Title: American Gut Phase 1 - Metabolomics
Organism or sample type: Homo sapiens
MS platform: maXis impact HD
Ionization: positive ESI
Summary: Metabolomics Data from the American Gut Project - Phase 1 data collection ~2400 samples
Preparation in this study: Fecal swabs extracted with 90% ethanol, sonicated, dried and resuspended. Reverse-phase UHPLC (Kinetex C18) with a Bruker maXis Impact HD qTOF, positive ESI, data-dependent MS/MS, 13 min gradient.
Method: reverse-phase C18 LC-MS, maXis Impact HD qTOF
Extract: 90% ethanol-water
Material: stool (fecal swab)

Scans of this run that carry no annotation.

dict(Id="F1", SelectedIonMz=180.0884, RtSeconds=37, peakList=[(95.9734,152),(113.9601,69),(121.0712,211),(139.9599,121),(150.1110,118),(151.0674,107),(153.1440,100),(153.9563,90),(159.9566,86),(163.0854,584),(164.0869,69),(180.0883,999)])

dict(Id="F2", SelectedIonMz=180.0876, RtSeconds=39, peakList=[(110.0299,66),(121.0647,47),(152.9909,54),(157.9710,61),(163.0883,113),(165.0661,59),(180.0885,999)])

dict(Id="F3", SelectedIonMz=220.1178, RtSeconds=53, peakList=[(90.0530,365),(117.0387,102),(119.0428,64),(124.0770,93),(133.0506,70),(161.0922,55),(178.1193,117),(184.0983,123),(198.9966,79),(202.1086,155),(204.0984,140),(204.9274,64),(214.9310,158),(220.1186,999)])

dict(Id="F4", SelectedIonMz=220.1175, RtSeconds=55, peakList=[(90.0556,360),(95.0457,101),(105.0326,85),(116.0309,184),(120.8752,75),(134.9548,67),(145.1025,83),(158.0043,78),(166.9355,72),(179.9117,83),(184.0477,78),(184.0945,142),(185.1016,44),(192.0053,70),(198.9555,57),(202.1073,153),(203.1028,52),(206.9160,44),(209.0685,54),(217.1122,83),(220.1152,999)])

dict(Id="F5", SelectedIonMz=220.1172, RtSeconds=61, peakList=[(90.0538,124),(100.9883,63),(102.9518,48),(104.0757,68),(124.0743,61),(129.0011,89),(143.9743,51),(149.1249,61),(172.9902,46),(178.1185,107),(180.9604,53),(184.0975,99),(193.0619,46),(197.0272,46),(198.9694,76),(200.9829,63),(202.1120,142),(220.1150,999)])

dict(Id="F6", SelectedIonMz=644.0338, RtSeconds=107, peakList=[(204.9773,459),(205.9606,445),(207.1491,338),(230.0569,297),(349.1039,324),(354.0372,297),(435.9861,311),(445.0701,445),(460.4432,473),(486.8336,364),(535.0211,459),(554.0579,324),(554.5410,338),(579.8572,392),(595.9941,392),(601.4886,297),(602.0325,932),(622.7702,459),(631.9807,432),(641.0032,999),(641.4855,324),(642.2352,500)])

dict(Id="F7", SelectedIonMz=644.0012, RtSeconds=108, peakList=[(149.1342,330),(205.0110,250),(244.9249,240),(287.9506,200),(311.0439,270),(361.9810,180),(366.9868,360),(394.1166,210),(411.0037,200),(455.7588,220),(481.8491,190),(484.7208,240),(495.7178,330),(515.1282,220),(547.9263,330),(563.9117,180),(572.5327,250),(599.9606,300),(602.0084,250),(639.6489,200),(641.0045,999),(641.5013,240)])

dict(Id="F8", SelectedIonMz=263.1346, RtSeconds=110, peakList=[(85.0456,122),(86.0941,103),(107.0801,95),(132.9679,111),(133.9026,69),(134.9418,111),(194.0638,111),(204.1019,65),(233.0768,88),(237.3004,65),(245.0074,95),(261.1285,999),(263.1318,667)])

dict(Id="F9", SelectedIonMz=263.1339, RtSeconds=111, peakList=[(247.9003,43),(261.1300,999),(263.1325,421)])

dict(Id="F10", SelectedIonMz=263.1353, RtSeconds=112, peakList=[(261.1309,999)])

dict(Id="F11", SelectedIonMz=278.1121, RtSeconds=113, peakList=[(114.0645,259),(118.9910,214),(136.0624,602),(139.0538,290),(162.0389,137),(175.0556,152),(182.0602,198),(189.0411,259),(193.0478,198),(197.0101,130),(203.0368,183),(214.9189,229),(223.0834,130),(233.1183,198),(233.1411,267),(233.9229,160),(251.0739,160),(255.0498,168),(275.0942,381),(276.1128,999)])

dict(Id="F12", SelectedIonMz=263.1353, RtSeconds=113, peakList=[(261.1306,999),(263.1348,244)])

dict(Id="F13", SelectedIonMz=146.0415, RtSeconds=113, peakList=[(105.0264,181),(117.0596,119),(119.0048,119),(122.0170,152),(124.9785,124),(126.0424,495),(130.0862,95),(135.0470,152),(136.9536,90),(146.0417,999)])

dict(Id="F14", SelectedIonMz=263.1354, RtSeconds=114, peakList=[(261.1304,999),(263.1353,319)])

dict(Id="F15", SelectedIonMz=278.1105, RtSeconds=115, peakList=[(98.9722,151),(129.0704,151),(145.0131,144),(146.0601,130),(148.0438,178),(159.9427,157),(161.0914,185),(162.0405,144),(195.1061,151),(204.9960,199),(217.0155,185),(217.1035,151),(218.9318,151),(219.0555,192),(219.1088,130),(232.9279,123),(252.9002,205),(262.0917,185),(274.9653,130),(275.1106,356),(276.1103,999)])

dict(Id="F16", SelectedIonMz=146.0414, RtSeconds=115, peakList=[(113.0367,111),(116.9842,76),(117.9606,64),(119.0878,127),(120.0259,231),(124.9621,64),(126.0444,290),(133.0321,207),(135.0521,263),(146.0403,999)])

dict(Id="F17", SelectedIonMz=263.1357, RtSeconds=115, peakList=[(261.1310,999),(263.1352,297)])

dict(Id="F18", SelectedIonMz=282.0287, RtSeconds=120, peakList=[(105.0365,447),(121.0704,289),(142.0535,368),(176.1210,421),(180.9743,368),(183.0805,999),(183.1086,250),(198.9290,289),(204.0166,355),(212.1046,368),(223.0922,434),(224.0316,237),(228.0543,486),(237.2871,565),(246.0323,368)])

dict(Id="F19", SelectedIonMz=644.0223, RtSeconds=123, peakList=[(173.9669,62),(183.0932,53),(204.9761,67),(229.9108,48),(234.1376,55),(254.9273,67),(264.9862,55),(331.0694,57),(382.0102,50),(406.2397,96),(417.0080,76),(475.1196,74),(513.4160,67),(544.1711,53),(559.8099,53),(587.1248,48),(602.0330,117),(611.5056,60),(619.9919,48),(640.9936,146),(642.2451,62),(644.0139,999)])

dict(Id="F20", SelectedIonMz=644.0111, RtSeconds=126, peakList=[(170.0983,89),(191.0688,96),(217.0955,102),(251.0598,115),(261.1046,92),(263.0339,122),(353.6622,115),(358.0066,89),(391.0543,96),(435.9863,86),(460.9973,96),(474.1813,102),(480.1219,109),(496.8918,119),(556.6086,105),(559.8549,89),(572.0130,86),(582.0114,89),(597.3712,86),(597.9791,89),(641.0259,129),(644.0047,999)])

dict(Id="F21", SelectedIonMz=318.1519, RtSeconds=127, peakList=[(79.0217,61),(87.0436,70),(114.0695,58),(119.0132,70),(127.9800,61),(167.0686,56),(183.0306,56),(216.1255,63),(217.9686,65),(231.0912,75),(242.0549,58),(249.8735,56),(257.0739,56),(263.1526,53),(266.8636,70),(267.8785,53),(296.0308,82),(297.8717,85),(303.0729,63),(303.1481,107),(316.1530,189),(318.1515,999)])

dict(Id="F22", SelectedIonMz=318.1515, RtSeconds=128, peakList=[(87.0416,148),(141.0000,68),(174.1113,101),(175.0887,75),(181.1411,47),(185.0278,66),(198.0843,78),(203.1055,85),(233.8731,47),(238.9605,49),(242.0696,56),(250.8946,75),(264.1537,47),(275.1378,40),(276.0937,66),(276.1200,42),(299.0284,66),(303.1384,63),(310.9815,47),(316.1798,38),(316.2120,85),(318.1494,999)])

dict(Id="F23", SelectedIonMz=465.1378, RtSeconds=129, peakList=[(79.0542,39),(86.0570,54),(132.0751,56),(135.1093,61),(140.9979,47),(158.0132,44),(243.1212,39),(255.0697,60),(259.0783,124),(260.0648,44),(277.0889,39),(283.1075,42),(283.1736,51),(307.0356,39),(325.2523,53),(382.9944,40),(405.0830,42),(422.3828,63),(463.1114,54),(463.1778,40),(463.2182,44),(465.1396,999)])

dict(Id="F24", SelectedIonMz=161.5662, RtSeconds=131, peakList=[(95.0223,49),(100.9909,98),(104.0295,47),(105.0309,53),(117.0370,65),(118.9980,40),(124.9928,49),(126.0448,498),(127.0314,54),(131.0008,40),(135.0486,89),(137.0115,42),(137.9865,49),(139.0206,56),(139.0514,999),(142.9702,81),(145.0170,188),(148.0559,202),(152.0548,65),(158.1369,65)])

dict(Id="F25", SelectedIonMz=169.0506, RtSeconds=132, peakList=[(80.9471,74),(100.9897,63),(111.0165,63),(116.9594,82),(126.0427,90),(134.9642,85),(135.0465,79),(138.0333,85),(139.0502,476),(140.9474,49),(146.0348,107),(147.0358,265),(148.0579,233),(151.0252,57),(163.0320,63),(169.0506,999)])

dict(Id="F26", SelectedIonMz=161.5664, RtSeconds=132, peakList=[(91.0225,128),(95.9524,191),(98.9740,120),(113.0345,308),(117.0342,131),(122.0424,229),(125.0392,154),(126.0449,950),(133.0181,124),(135.0497,488),(139.0505,999),(145.0157,616),(148.0342,86),(148.0582,706)])

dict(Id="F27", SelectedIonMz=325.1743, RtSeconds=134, peakList=[(87.0441,62),(103.0403,69),(144.0812,51),(145.0150,52),(156.0751,71),(168.0594,66),(174.1132,45),(179.1605,60),(189.0992,49),(195.1247,58),(207.1118,234),(208.0936,66),(217.0903,60),(219.1248,66),(225.1125,62),(226.1311,56),(240.9167,51),(280.1402,62),(289.1626,62),(295.8623,62),(311.1352,97),(325.1767,999)])

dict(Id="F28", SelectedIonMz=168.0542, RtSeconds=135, peakList=[(84.9573,85),(100.9866,69),(102.9686,69),(113.0378,104),(117.0385,110),(125.9865,157),(139.0537,113),(139.9820,79),(148.0557,207),(151.0982,104),(163.0245,75),(168.0549,999)])

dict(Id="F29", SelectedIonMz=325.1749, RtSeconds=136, peakList=[(89.0575,45),(93.0714,31),(108.0452,30),(130.0514,31),(133.0841,60),(163.0824,25),(178.0492,41),(178.9461,38),(189.0768,23),(189.1022,93),(206.7554,54),(207.1135,170),(208.1080,30),(225.1255,64),(242.0959,27),(247.1133,24),(256.8749,26),(280.1609,122),(283.8800,27),(307.0894,38),(323.2296,36),(325.1778,999)])

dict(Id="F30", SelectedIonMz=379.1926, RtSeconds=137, peakList=[(116.0036,104),(158.9299,94),(171.1156,71),(201.0758,117),(215.0798,84),(222.0888,123),(227.2058,140),(228.2010,68),(236.0431,84),(269.1233,88),(297.7914,71),(328.9312,94),(331.2305,91),(337.1907,91),(355.1906,68),(358.9057,78),(361.1449,91),(361.9932,81),(377.1466,133),(377.1650,123),(377.1973,91),(379.1916,999)])

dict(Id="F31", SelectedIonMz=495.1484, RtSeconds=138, peakList=[(97.0616,40),(145.0839,40),(158.1167,43),(187.0083,70),(228.9640,40),(267.1029,45),(269.7865,70),(287.1538,49),(313.2065,56),(316.7816,34),(360.2518,36),(375.1963,145),(391.0968,50),(415.2024,34),(420.4472,84),(457.7705,45),(477.9818,45),(491.7773,43),(492.2167,54),(492.4037,41),(493.2100,86),(495.1492,999)])

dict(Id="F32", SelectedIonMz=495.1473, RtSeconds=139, peakList=[(116.0631,42),(127.0749,39),(145.0853,46),(169.0266,41),(195.0630,44),(196.0660,46),(212.0429,36),(213.0863,47),(310.9910,46),(357.0600,41),(362.1405,65),(368.0989,36),(371.0321,62),(375.1987,135),(411.7635,37),(437.0414,36),(438.3902,39),(477.1630,37),(492.1990,52),(493.1684,62),(493.2126,80),(495.1471,999)])

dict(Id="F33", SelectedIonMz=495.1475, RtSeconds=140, peakList=[(137.1373,37),(171.1051,30),(171.1284,52),(208.1073,30),(215.0875,30),(239.0845,53),(240.0918,34),(246.9402,35),(248.0641,40),(267.1107,35),(267.1440,32),(277.8665,28),(289.1807,49),(375.1981,111),(405.0678,34),(407.0330,35),(409.1763,48),(413.1766,47),(480.9277,44),(493.1512,34),(493.1798,45),(495.1479,999)])

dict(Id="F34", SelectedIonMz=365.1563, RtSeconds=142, peakList=[(305.1570,107),(363.1617,999),(365.1572,673)])

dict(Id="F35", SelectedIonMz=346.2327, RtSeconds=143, peakList=[(89.0589,472),(133.0852,486),(134.0880,49),(177.1110,199),(183.0777,45),(221.1380,63),(327.2012,999),(328.2046,296),(329.2067,48),(344.2279,78)])

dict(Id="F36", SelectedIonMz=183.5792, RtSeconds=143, peakList=[(97.9673,145),(100.9923,86),(126.0438,122),(139.0521,455),(143.0101,49),(145.0164,73),(148.0555,149),(159.0296,43),(159.9692,151),(160.0590,41),(161.0132,57),(161.0644,999),(162.0670,140),(163.0263,426),(181.0364,191)])

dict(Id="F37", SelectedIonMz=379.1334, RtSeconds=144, peakList=[(189.0435,99),(277.0925,74),(319.1360,208),(377.1409,999),(379.1324,679)])

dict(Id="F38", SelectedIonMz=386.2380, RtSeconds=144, peakList=[(84.0798,550),(119.0814,632),(133.0831,571),(139.0407,652),(170.9871,510),(173.0779,550),(175.1380,591),(177.1066,999),(179.0900,489),(207.0883,489),(212.0374,673),(223.0226,489),(236.0903,489),(248.0780,591),(305.1684,571),(318.1629,591),(331.8105,530),(332.0752,550),(338.9124,652),(342.1832,489),(347.1848,571),(365.1600,754)])

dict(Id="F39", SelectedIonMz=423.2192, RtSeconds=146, peakList=[(89.0582,66),(157.0822,81),(197.8484,78),(224.0591,75),(227.1227,90),(227.2024,110),(231.1123,78),(256.0641,147),(278.0924,92),(285.1282,58),(293.1317,64),(327.2299,104),(343.0228,66),(347.1630,147),(358.2172,95),(359.1445,92),(398.2075,104),(405.1703,81),(420.2238,75),(421.1834,75),(421.2192,104),(423.2179,999)])

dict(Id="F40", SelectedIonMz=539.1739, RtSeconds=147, peakList=[(110.1039,27),(131.0096,28),(155.0649,29),(163.1456,36),(165.0077,34),(169.0660,41),(250.0460,45),(259.1716,40),(267.1056,29),(276.1201,28),(284.7655,31),(328.2192,36),(405.1155,39),(419.2239,360),(420.2237,94),(437.2418,31),(439.2428,54),(439.3795,31),(459.2253,57),(461.9290,28),(475.1562,46),(539.1750,999)])

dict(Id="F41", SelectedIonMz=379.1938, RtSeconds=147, peakList=[(120.0458,83),(136.1217,102),(164.0713,110),(175.0197,75),(177.0405,80),(189.0020,86),(227.2107,77),(268.1186,75),(274.1452,77),(280.8987,72),(314.1260,75),(315.1783,75),(319.1257,105),(320.1433,108),(332.1961,77),(346.9357,127),(347.1706,152),(355.1081,75),(372.9175,77),(377.1415,999),(377.1841,94),(379.1946,834)])

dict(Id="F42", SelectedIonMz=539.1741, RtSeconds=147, peakList=[(167.0985,29),(183.1006,33),(210.0662,35),(240.0796,30),(242.9510,29),(251.1038,39),(265.1009,28),(296.1171,32),(327.9711,57),(331.1281,35),(332.0251,29),(347.1749,27),(367.1972,27),(413.1591,33),(419.2220,169),(420.2317,94),(435.2297,33),(439.2471,28),(449.0604,36),(451.5509,42),(537.1638,39),(539.1733,999)])

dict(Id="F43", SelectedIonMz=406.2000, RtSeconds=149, peakList=[(87.0412,176),(121.0718,241),(133.9735,135),(177.0550,165),(179.1143,123),(202.0896,118),(229.9251,129),(253.0970,141),(293.0411,123),(310.0259,135),(319.1379,123),(335.1080,147),(344.1613,129),(344.2298,123),(347.1636,165),(358.0171,100),(363.1617,129),(365.1570,118),(373.2083,106),(388.1881,106),(404.1629,106),(406.2053,999)])

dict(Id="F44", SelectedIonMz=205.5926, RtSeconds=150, peakList=[(100.9904,160),(126.0420,68),(139.0492,314),(145.0155,139),(148.0569,66),(160.0580,50),(161.0644,806),(163.0282,235),(174.0722,44),(181.0367,49),(183.0785,999),(184.0791,98),(185.0737,51),(189.0427,228)])

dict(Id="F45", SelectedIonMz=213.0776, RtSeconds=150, peakList=[(84.0797,70),(90.9021,35),(125.0260,103),(125.9838,45),(126.0225,36),(133.0888,39),(146.0407,77),(147.0398,181),(158.9769,45),(160.0450,200),(161.1242,30),(170.0556,45),(170.9187,51),(177.1204,52),(179.0039,55),(182.0572,41),(194.0197,39),(195.1089,30),(204.0706,96),(204.9763,43),(205.0061,70),(213.0764,999)])

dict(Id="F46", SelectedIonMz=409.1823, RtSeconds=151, peakList=[(349.1820,158),(407.1891,999),(409.1855,496)])

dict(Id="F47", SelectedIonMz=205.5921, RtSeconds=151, peakList=[(100.9921,42),(118.9978,75),(126.0457,153),(128.0429,51),(139.0513,523),(145.0166,267),(150.0287,58),(161.0653,857),(163.0271,92),(165.1256,44),(166.8893,54),(173.7849,47),(174.0766,119),(177.9649,58),(181.0363,89),(183.0778,999),(184.0765,82),(189.0432,215),(190.0485,57),(193.0416,47)])

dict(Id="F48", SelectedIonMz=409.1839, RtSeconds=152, peakList=[(349.1827,110),(407.1886,999),(409.1867,96)])

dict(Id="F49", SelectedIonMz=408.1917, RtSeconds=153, peakList=[(349.1817,523),(350.1843,89),(408.1915,999)])

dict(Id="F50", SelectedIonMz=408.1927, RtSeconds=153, peakList=[(349.1827,512),(350.1878,112),(408.1925,999)])

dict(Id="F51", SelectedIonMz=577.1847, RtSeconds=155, peakList=[(149.0551,64),(204.0369,80),(222.0767,111),(228.0549,80),(274.9814,75),(288.9869,62),(291.1446,62),(295.0081,75),(304.0366,72),(317.1808,82),(333.1756,108),(345.9458,64),(372.2240,106),(419.9225,106),(421.1913,64),(449.9850,82),(481.2595,999),(482.2606,232),(493.2797,90),(500.6004,93),(512.2838,95),(517.7980,98)])

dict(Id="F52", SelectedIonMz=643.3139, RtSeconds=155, peakList=[(113.0559,55),(225.0633,51),(225.1245,48),(226.0792,59),(265.1206,77),(287.1613,68),(313.1944,55),(406.0542,59),(467.2014,49),(481.2599,174),(494.7296,48),(510.3022,57),(541.7134,51),(564.8687,48),(578.2887,48),(602.0051,77),(640.0605,51),(640.2774,64),(640.3345,97),(641.0086,181),(641.2368,264),(643.3185,999)])

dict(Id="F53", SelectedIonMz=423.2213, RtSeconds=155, peakList=[(216.0140,54),(228.0658,48),(231.0856,48),(237.1632,57),(305.1533,88),(323.0656,57),(331.2252,48),(363.1584,240),(387.3632,61),(421.1707,999),(421.2325,49),(423.2215,954)])

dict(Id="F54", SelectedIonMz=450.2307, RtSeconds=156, peakList=[(124.9877,64),(132.9693,119),(178.0468,69),(203.9712,77),(209.1054,58),(217.1006,89),(224.8793,53),(224.9327,77),(255.1032,53),(289.0316,80),(303.1598,66),(304.9627,66),(332.0038,61),(347.8965,61),(367.1311,72),(379.7929,83),(407.1919,69),(407.3246,55),(444.7165,66),(446.9202,66),(448.1981,80),(450.2285,999)])

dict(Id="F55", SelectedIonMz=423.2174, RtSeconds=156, peakList=[(132.0654,580),(162.9511,539),(213.0862,460),(227.1988,719),(228.1083,619),(235.1708,460),(236.8875,500),(256.8840,639),(278.1029,480),(297.1095,619),(305.1625,619),(340.9506,539),(357.0663,340),(387.2725,560),(391.2046,440),(407.2045,440),(421.1702,999),(421.6948,599)])

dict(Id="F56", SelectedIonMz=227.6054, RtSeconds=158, peakList=[(126.0446,91),(139.0510,95),(145.0178,233),(161.0661,474),(163.0268,156),(174.0699,100),(175.0253,43),(181.0390,77),(183.0775,456),(189.0432,333),(205.0912,999),(207.0533,257)])

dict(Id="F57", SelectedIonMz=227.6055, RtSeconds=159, peakList=[(90.0613,66),(119.0012,98),(125.1666,46),(126.0441,163),(130.0608,53),(139.0518,204),(145.0180,247),(152.0643,96),(155.0806,51),(160.0602,73),(160.1287,43),(161.0649,492),(163.0265,336),(174.0707,214),(183.0791,475),(189.0443,452),(205.0914,999),(206.0923,48),(207.0523,408),(208.0882,49),(225.0634,87),(226.0933,62)])

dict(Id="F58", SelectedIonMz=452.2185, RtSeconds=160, peakList=[(393.2092,560),(394.2139,96),(395.2165,26),(452.2184,999)])

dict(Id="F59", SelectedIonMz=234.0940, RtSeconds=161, peakList=[(125.0375,88),(130.0471,182),(131.9749,83),(133.0137,88),(133.0388,77),(133.0646,63),(139.0510,179),(148.0592,80),(158.0274,60),(161.0634,154),(163.0293,381),(167.9397,83),(172.1310,85),(177.0605,74),(180.9085,68),(183.0779,174),(203.0730,80),(205.0096,91),(205.0361,74),(205.0914,290),(207.0498,83),(234.0958,999)])

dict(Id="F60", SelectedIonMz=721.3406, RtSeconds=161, peakList=[(109.1029,69),(189.0648,138),(241.0898,69),(306.1641,74),(323.0863,71),(331.1784,71),(333.1893,74),(336.0890,74),(367.1064,105),(381.1109,74),(393.2120,105),(395.1388,171),(400.6615,89),(437.2548,76),(481.2553,135),(483.1892,94),(592.1707,69),(600.9653,69),(700.1378,71),(701.3738,94),(718.3432,74),(721.3348,999)])
